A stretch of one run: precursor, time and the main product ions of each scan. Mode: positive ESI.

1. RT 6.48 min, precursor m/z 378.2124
378.208:100 360.269:48 361.204:39 141.136:31 115.033:30 99.133:29 97.028:28 157.104:19 248.128:16 113.135:16

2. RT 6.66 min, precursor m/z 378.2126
360.164:100 361.224:52 113.027:43 97.071:33 99.022:33 123.092:29 248.292:29 101.128:26 157.104:26 115.059:24

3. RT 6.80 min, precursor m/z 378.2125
360.355:100 361.213:69 115.084:43 157.014:28 101.100:25 113.140:23 359.659:22 343.325:21 142.070:20 248.245:19

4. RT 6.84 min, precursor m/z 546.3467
528.414:100 527.424:39 529.404:27 184.101:19 185.096:8 186.097:4 526.435:3

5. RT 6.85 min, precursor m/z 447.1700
336.139:100 392.125:68 391.058:38 430.367:29 335.101:25 272.282:23 431.280:21 429.306:13 280.075:13 279.065:11

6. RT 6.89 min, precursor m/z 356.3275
338.283:100 339.214:82 321.249:26 320.308:22 300.198:20 311.235:19 297.364:12 293.219:12 292.326:11 256.211:10

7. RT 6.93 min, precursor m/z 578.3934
520.382:100 560.517:8 561.471:6 543.371:3 559.658:3 569.726:2 519.379:2 518.479:1 448.445:1 405.167:1

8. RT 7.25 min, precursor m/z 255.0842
255.088:100 237.096:94 195.100:54 209.127:15 219.148:12 167.203:9 197.162:5 199.113:5 213.168:4 123.112:4

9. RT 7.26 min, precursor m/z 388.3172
371.168:100 370.290:11 353.218:10 269.135:5 343.190:4 325.257:3 328.271:3 371.788:3 169.129:2 311.331:2

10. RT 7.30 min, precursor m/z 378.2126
360.263:100 361.256:71 115.147:66 99.033:50 97.075:40 157.050:33 248.208:32 113.033:29 123.134:23 141.082:21

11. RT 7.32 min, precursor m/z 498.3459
480.371:100 184.062:94 479.410:55 185.072:37 186.056:23 498.352:5 478.348:5 481.154:3 125.002:2 104.091:1

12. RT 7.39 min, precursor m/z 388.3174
371.310:100 388.314:36 370.257:10 353.300:8 328.205:5 169.066:5 311.153:4 343.225:3 342.225:3 332.301:2

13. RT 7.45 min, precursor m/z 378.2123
361.262:100 360.223:79 99.051:53 248.098:47 115.087:40 157.084:38 343.203:31 111.111:28 318.261:28 123.032:27

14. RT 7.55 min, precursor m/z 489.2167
433.161:100 377.112:51 471.557:4 433.799:3 480.925:1 472.420:1

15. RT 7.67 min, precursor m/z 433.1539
377.047:100 335.136:73 279.085:30 321.022:28 215.133:11 271.195:10 244.979:9 415.377:9 223.032:7 416.266:4

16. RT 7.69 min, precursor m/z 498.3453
480.368:100 479.399:61 184.081:28 185.076:11 104.080:8 186.061:6 478.540:6 105.127:3 481.074:2

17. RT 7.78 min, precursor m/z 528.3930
510.406:100 184.074:29 511.418:16

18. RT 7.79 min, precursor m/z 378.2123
361.238:100 360.301:70 99.073:32 157.149:27 113.085:24 115.085:24 97.074:22 141.137:21 318.041:17 101.061:16

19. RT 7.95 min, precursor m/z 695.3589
686.707:100 677.494:57 635.377:37 637.544:27 565.375:25 678.591:22 451.445:14 687.497:14 659.093:13 660.361:12

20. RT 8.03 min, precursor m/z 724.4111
706.581:100 664.440:47 689.501:46 705.821:44 594.356:41 707.522:41 666.546:34 638.334:28 688.353:27 665.438:26

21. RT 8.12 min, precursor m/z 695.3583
677.583:100 634.987:40 565.411:36 678.525:32 686.860:31 379.077:30 659.679:29 451.301:29 649.503:28 637.582:27

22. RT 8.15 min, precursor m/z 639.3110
583.249:100 527.187:31 582.246:22 639.311:16 526.184:14 394.090:8 395.092:7 393.086:4 338.027:3 471.124:3

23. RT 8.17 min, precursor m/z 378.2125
360.399:100 361.288:89 115.122:41 99.050:37 248.238:36 113.148:32 111.051:28 157.144:27 141.074:27 343.293:25

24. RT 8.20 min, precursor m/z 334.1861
317.198:100 316.248:83 97.053:35 115.075:30 169.017:28 101.056:28 99.094:26 171.178:22 113.081:16 299.179:15

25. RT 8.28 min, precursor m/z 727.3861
669.331:100 613.269:39 727.383:32 369.183:11 123.042:9 557.204:6 237.110:5 195.099:5 253.104:4 137.058:3

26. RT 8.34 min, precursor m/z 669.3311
369.183:100 613.270:96 557.207:54 669.331:46 313.120:29 181.026:16 283.110:11 245.094:7 501.145:4 383.199:3

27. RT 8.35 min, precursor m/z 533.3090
474.267:100 104.107:52 473.264:40 105.110:10 474.872:5 146.982:5 328.294:2 492.891:2 515.449:1 327.289:1

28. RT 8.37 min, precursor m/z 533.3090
473.307:100 474.289:91 515.461:71 524.832:18 516.324:17 475.221:14 497.472:13 445.308:9 403.223:9 498.386:8

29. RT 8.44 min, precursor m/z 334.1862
316.213:100 317.173:96 171.147:37 101.118:35 97.101:31 115.140:29 169.102:28 99.113:21 157.185:19 274.225:18

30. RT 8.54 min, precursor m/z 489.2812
471.386:100 480.818:41 472.311:36 359.229:16 470.493:15 453.337:15 429.269:14 401.280:13 431.274:12 407.301:10

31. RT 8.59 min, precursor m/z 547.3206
529.411:100 433.310:29 530.322:23 487.262:17 417.311:11 528.595:10 511.338:9 415.275:8 489.358:6 459.321:6

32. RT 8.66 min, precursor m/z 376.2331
359.229:100 157.044:54 341.178:35 358.254:34 99.126:32 316.242:11 113.095:10 97.114:9 357.329:8 123.120:8

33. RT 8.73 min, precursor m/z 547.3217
146.982:100 487.279:90 488.283:82 341.306:32 342.309:23 433.331:8 529.420:6 133.086:6 147.985:4 97.065:3

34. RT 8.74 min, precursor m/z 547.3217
487.281:100 488.274:60 529.419:29 530.275:12 417.217:5 528.490:5 511.346:4 489.292:4 459.291:3 433.302:3

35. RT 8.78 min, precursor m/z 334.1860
317.193:100 316.247:72 97.073:36 99.101:24 157.081:22 171.184:20 115.153:20 169.147:20 109.083:18 299.290:17

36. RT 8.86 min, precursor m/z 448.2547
431.220:100 430.427:61 318.173:40 413.254:31 141.079:28 169.102:26 290.171:23 429.451:19 99.100:18 142.183:18

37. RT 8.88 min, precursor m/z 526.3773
508.383:100 184.048:71 185.038:31 186.025:21 509.363:19 507.459:15 506.470:4 124.991:2 327.257:1 468.332:1

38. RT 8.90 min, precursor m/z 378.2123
360.224:100 361.250:71 157.064:44 99.084:42 115.094:41 113.105:34 97.096:29 141.087:22 318.320:21 123.064:19

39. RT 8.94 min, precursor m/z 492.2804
474.380:100 475.238:57 362.266:31 473.435:27 457.278:23 432.228:22 157.060:17 123.078:13 456.352:10 113.075:9

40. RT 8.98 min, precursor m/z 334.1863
317.131:100 316.286:63 171.135:32 157.113:28 169.143:24 101.123:23 99.018:20 110.929:20 149.115:20 299.294:19

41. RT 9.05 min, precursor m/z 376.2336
359.161:100 157.036:50 358.317:39 99.125:39 341.196:31 115.053:11 97.079:11 299.183:10 316.139:9 112.960:9

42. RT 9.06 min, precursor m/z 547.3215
529.431:100 487.325:47 530.313:33 417.310:16 528.597:16 488.354:15 511.508:12 459.300:10 489.330:9 501.416:8

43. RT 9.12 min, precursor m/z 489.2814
471.402:100 480.752:42 472.316:33 429.239:15 454.209:13 453.305:10 431.334:10 445.454:9 401.183:8 433.291:8

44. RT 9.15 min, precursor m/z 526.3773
507.463:100 508.418:75 184.093:30 185.108:10 186.153:3 509.083:2

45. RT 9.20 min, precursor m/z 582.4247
283.263:100 526.261:17 104.107:16 156.057:7 178.782:6 482.152:5

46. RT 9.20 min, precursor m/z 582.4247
524.371:100 565.400:24 564.410:5 526.207:4 283.273:3 523.288:2 522.206:2 547.434:1 552.265:1 284.084:1

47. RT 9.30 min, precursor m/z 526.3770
508.390:100 184.064:16 507.436:15 185.085:7 506.472:5 186.065:3 509.339:3

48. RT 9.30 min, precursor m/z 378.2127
360.263:100 361.227:93 157.077:65 99.031:61 115.065:48 113.101:46 248.125:38 97.018:37 141.147:26 123.164:26

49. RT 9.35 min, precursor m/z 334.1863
317.176:100 316.298:69 171.185:33 97.098:31 169.150:29 299.172:24 101.049:23 115.047:21 215.221:19 157.164:18

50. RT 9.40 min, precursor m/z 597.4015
219.130:100 580.370:21 579.620:12 524.304:4 537.180:4 467.243:3 523.218:2 578.853:2 539.255:2 203.237:2

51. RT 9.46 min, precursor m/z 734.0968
478.867:100 675.085:42 419.853:28 616.070:15 734.100:12 557.059:11 614.055:6 360.840:6 436.857:3 476.873:2

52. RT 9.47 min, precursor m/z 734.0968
616.120:100 675.195:58 478.849:53 614.194:25 674.498:16 419.846:13 716.463:11 715.561:8 673.558:7 603.365:6

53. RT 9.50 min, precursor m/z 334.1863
317.251:100 316.258:54 171.126:30 299.213:25 169.122:21 101.129:18 113.107:18 149.050:15 123.138:12 274.217:10

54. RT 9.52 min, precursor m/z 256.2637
256.265:100 239.120:13 238.176:10 196.114:4 137.124:2 210.180:2 220.206:1 198.091:1 215.054:1 221.229:1

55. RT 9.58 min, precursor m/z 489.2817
471.420:100 123.080:51 123.041:49 267.121:46 137.059:46 255.122:44 113.060:41 333.176:40 429.290:40 403.214:40

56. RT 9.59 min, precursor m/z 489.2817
471.374:100 472.318:46 480.898:38 429.344:29 445.388:23 431.257:15 359.176:13 443.227:13 470.468:10 453.347:10

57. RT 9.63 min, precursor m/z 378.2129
360.268:100 361.204:63 248.172:55 97.081:49 115.053:45 99.102:40 157.128:36 113.153:36 318.397:26 101.129:23

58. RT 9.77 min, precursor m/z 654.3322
637.358:100 598.280:12 597.341:2 596.468:1 594.428:1

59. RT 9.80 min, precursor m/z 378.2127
360.320:100 361.310:87 99.058:60 157.121:49 113.081:43 123.104:38 101.056:24 318.277:22 248.270:20 359.661:19

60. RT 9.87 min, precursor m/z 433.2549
415.371:100 416.285:79 283.298:18 373.206:16 375.267:10 387.380:9 389.243:9 398.327:9 397.348:9 345.160:8

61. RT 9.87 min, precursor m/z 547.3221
488.284:100 123.042:61 113.060:53 487.276:50 133.087:44 97.065:41 195.097:35 123.117:34 119.084:34 518.403:33

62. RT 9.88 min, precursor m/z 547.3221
529.465:100 530.377:41 487.384:36 528.582:27 417.286:27 489.420:16 459.361:15 511.414:13 512.364:12 488.503:9

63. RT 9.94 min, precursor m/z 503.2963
485.373:100 467.378:41 486.303:21 327.248:15 443.397:14 415.343:13 459.195:7 468.342:7 484.460:6 445.208:6

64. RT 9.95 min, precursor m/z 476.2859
459.417:100 460.277:34 417.250:26 441.405:23 458.702:17 419.276:12 431.413:11 347.330:8 389.168:7 375.308:7

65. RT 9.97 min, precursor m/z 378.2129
361.190:100 360.271:97 113.046:48 157.030:47 111.100:36 97.093:35 115.109:33 101.091:27 123.089:27 343.228:27

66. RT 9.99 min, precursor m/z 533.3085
515.474:100 524.893:25 473.358:24 497.392:23 516.340:22 445.345:14 403.254:13 475.243:13 498.372:9 514.453:9

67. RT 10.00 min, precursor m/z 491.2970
474.448:100 475.264:48 457.272:27 362.326:26 473.405:25 432.268:23 123.109:16 113.052:15 156.940:15 434.409:11

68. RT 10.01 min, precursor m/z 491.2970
473.356:100 474.248:22 431.400:19 433.138:17 455.316:12 403.287:12 472.467:10 361.292:9 447.284:7 445.280:7

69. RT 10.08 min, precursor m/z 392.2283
374.376:100 375.228:97 149.034:26 357.276:25 99.065:23 157.028:23 113.079:22 280.188:20 373.408:19 279.275:16

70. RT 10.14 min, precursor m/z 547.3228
529.447:100 530.307:49 528.629:30 417.333:21 487.390:21 459.263:18 488.985:14 501.344:9 511.392:8 512.362:8

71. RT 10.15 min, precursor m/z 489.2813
489.289:100 471.407:35 480.759:17 472.303:16 470.753:12 429.154:9 401.177:5 431.295:5 445.336:5 359.182:4

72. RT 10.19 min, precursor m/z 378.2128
361.162:100 360.287:75 99.069:66 157.143:55 101.041:42 111.132:42 115.140:41 248.170:40 343.256:37 318.057:31

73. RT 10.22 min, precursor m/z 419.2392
360.839:100 123.081:4 401.341:4 302.248:3 95.085:3 99.044:3 109.101:2 335.830:2 359.188:2 137.134:2

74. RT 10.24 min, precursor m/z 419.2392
401.306:100 402.226:31 363.203:20 359.294:19 361.065:16 383.331:13 331.319:13 373.274:12 384.284:9 400.429:9

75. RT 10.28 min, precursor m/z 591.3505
573.466:100 574.359:47 531.276:27 461.287:26 533.284:21 503.422:11 517.250:11 403.290:11 582.236:10 555.457:10

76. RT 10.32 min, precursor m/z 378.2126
360.268:100 361.148:93 115.100:62 97.038:46 113.153:45 101.099:36 157.059:33 141.114:32 343.261:32 248.167:31

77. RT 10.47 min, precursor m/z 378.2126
378.217:100 360.376:39 361.295:34 99.048:30 115.071:29 157.138:18 97.005:17 248.161:16 123.098:16 141.121:14

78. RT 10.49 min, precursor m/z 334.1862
317.162:100 316.182:61 171.078:33 101.129:31 97.080:30 274.150:30 169.109:28 215.223:25 115.135:17 99.065:17

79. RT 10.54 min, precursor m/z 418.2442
401.301:100 402.232:33 383.382:17 359.074:16 331.271:15 361.143:15 363.130:15 373.249:10 275.151:8 265.171:8

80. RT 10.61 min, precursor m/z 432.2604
415.350:100 416.288:61 320.982:11 373.121:10 397.345:9 313.303:8 414.465:7 398.303:7 389.227:7 345.066:6

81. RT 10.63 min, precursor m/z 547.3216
529.450:100 530.280:44 528.676:30 487.373:26 417.280:24 489.320:16 511.389:14 512.370:13 503.357:10 459.390:8

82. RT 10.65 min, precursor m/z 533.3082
515.466:100 497.447:39 524.865:26 475.238:17 473.260:17 516.400:12 514.593:10 403.355:10 473.919:9 487.460:7

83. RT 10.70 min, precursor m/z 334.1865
317.307:100 316.264:44 115.081:22 169.158:17 299.234:17 113.103:17 109.116:13 171.184:13 157.107:12 204.139:10

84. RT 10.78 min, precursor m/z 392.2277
375.168:100 374.321:92 149.142:46 113.077:30 357.305:30 157.101:27 280.170:26 279.173:26 150.092:23 99.114:22

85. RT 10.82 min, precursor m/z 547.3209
529.418:100 530.295:57 528.612:31 417.315:24 487.339:21 512.382:15 489.206:15 459.390:13 473.248:11 503.333:8

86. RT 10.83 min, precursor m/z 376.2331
359.190:100 157.037:43 341.066:39 99.023:34 316.266:13 299.008:9 97.033:9 113.024:9 123.140:7 325.176:7

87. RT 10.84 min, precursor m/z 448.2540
431.251:100 430.377:64 413.178:35 318.230:33 169.176:24 141.162:24 290.258:18 99.038:17 157.062:16 429.395:15

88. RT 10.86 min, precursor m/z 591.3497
573.334:100 574.466:52 461.243:23 533.338:23 531.299:22 503.202:17 556.286:12 555.548:10 515.253:10 545.312:8

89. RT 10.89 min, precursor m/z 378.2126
360.226:100 361.238:92 99.062:80 115.109:77 97.119:64 248.246:52 113.105:41 157.150:38 318.286:36 111.134:34

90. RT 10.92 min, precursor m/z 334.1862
317.272:100 316.251:62 171.103:26 97.116:24 113.127:22 299.264:22 109.099:19 123.100:18 169.138:16 141.145:16

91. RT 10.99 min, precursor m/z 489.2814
471.330:100 472.351:45 480.826:41 429.383:23 377.178:15 431.376:15 454.225:15 317.175:11 470.401:11 445.270:10

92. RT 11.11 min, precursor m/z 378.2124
360.325:100 361.239:61 99.043:59 115.084:48 113.152:46 248.153:33 123.140:29 97.035:28 157.049:25 141.032:20

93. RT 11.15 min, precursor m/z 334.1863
317.293:100 316.389:49 171.164:25 169.083:25 97.086:19 99.093:18 113.047:16 156.930:14 109.080:13 149.132:10

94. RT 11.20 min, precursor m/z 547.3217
529.495:100 530.316:48 487.354:30 528.633:29 417.390:24 511.389:18 489.365:17 512.477:14 459.352:13 503.339:13

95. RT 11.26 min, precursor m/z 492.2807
474.381:100 475.222:58 362.302:27 473.402:26 432.258:26 123.052:18 113.066:15 457.171:14 157.100:12 404.334:8

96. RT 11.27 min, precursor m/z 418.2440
401.294:100 402.303:36 359.374:21 195.057:17 363.171:15 361.176:12 383.317:11 373.344:11 331.356:9 375.440:8

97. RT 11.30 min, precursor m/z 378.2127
361.191:100 360.299:76 99.137:48 115.067:44 342.967:42 97.030:35 157.126:31 101.113:31 248.228:30 141.074:24

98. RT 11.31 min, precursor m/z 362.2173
345.184:100 344.356:37 99.068:18 157.164:17 97.108:14 101.080:14 113.098:13 115.143:11 232.205:9 327.263:7

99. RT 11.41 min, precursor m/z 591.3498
573.440:100 574.403:38 461.328:37 533.277:31 531.346:24 503.260:23 572.567:18 517.349:14 530.713:13 555.270:12

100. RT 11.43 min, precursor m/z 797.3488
478.866:100 738.334:41 797.349:25 419.853:17 679.321:15 620.310:9 737.332:9 675.294:4 479.868:4 476.871:3

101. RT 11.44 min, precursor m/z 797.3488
679.456:100 738.473:72 478.935:63 737.526:21 678.452:17 779.627:13 676.401:11 675.422:9 739.493:7 667.541:7

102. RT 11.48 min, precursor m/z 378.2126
360.240:100 361.112:72 99.038:47 115.015:44 97.060:38 156.982:35 113.106:34 248.053:31 123.102:31 101.130:27

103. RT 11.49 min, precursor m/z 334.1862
317.201:100 316.188:70 171.161:23 115.028:21 149.076:20 113.118:20 99.057:19 169.154:17 299.245:15 157.139:15

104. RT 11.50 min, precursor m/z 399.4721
199.073:100 299.162:27 143.010:14 267.121:9 123.042:9 101.096:9 181.083:6 381.315:6 195.099:5 98.984:4

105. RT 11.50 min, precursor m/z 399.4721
299.169:100 199.091:15 381.241:12 358.438:11 311.188:7 339.161:3 353.355:3 267.193:3 269.190:2 255.142:2

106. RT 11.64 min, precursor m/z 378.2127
360.207:100 361.220:99 115.138:50 99.071:45 157.100:36 113.078:33 248.289:27 101.133:26 343.263:19 111.141:17

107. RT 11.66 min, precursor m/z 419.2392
360.840:100 335.830:3 359.829:3 401.333:3 291.084:2 376.458:1 121.101:1 373.353:1 123.081:1 359.177:1

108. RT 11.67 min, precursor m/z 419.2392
401.267:100 402.257:25 359.310:24 331.232:12 275.178:12 363.212:11 383.182:10 195.197:10 373.191:9 384.250:9

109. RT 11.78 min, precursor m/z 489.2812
471.357:100 377.167:70 317.086:47 480.887:40 472.345:34 429.200:24 401.279:19 431.343:16 453.408:15 470.507:14

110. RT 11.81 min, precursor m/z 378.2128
360.293:100 361.260:97 99.122:70 157.085:67 115.057:51 123.139:47 113.119:42 318.339:41 111.100:39 141.175:38

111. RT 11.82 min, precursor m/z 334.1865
317.144:100 316.202:53 169.097:23 171.051:20 97.075:18 101.076:18 113.127:17 115.095:15 111.153:14 141.035:14

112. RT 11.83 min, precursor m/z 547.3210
529.462:100 530.359:35 417.230:20 487.225:19 528.510:17 489.382:15 511.356:12 459.375:9 503.379:7 512.248:7

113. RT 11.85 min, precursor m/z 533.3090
515.448:100 524.873:28 475.081:23 473.284:19 497.352:19 516.462:17 403.321:13 473.964:11 514.587:10 487.347:8

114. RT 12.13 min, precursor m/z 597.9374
581.490:100 537.703:79 580.450:45 579.399:36 539.385:20 467.274:20 311.348:19 509.406:17 483.378:13 523.147:13

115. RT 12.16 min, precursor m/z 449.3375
449.342:100 431.340:51 389.167:16 432.278:15 413.425:8 391.344:7 319.272:6 403.369:6 335.263:5 361.414:5

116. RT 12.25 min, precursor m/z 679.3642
661.271:100 662.382:51 619.462:43 549.367:33 605.162:21 565.190:18 548.293:17 618.670:17 621.504:17 623.478:16

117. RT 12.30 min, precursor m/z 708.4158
621.399:100 690.725:45 691.483:37 673.488:33 648.497:17 578.447:15 465.412:11 265.322:11 617.830:11 587.462:11

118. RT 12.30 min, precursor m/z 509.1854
453.164:100 223.056:12 279.139:8 397.087:4 297.149:1 241.126:1

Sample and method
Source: Homo sapiens
MS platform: LTQ Velos ETD
Study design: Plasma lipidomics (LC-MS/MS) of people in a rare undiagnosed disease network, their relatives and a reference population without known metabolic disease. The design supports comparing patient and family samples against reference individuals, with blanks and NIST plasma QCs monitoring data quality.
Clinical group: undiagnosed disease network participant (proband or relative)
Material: blood plasma
Method: LC-MS/MS lipidomics positive mode
Title: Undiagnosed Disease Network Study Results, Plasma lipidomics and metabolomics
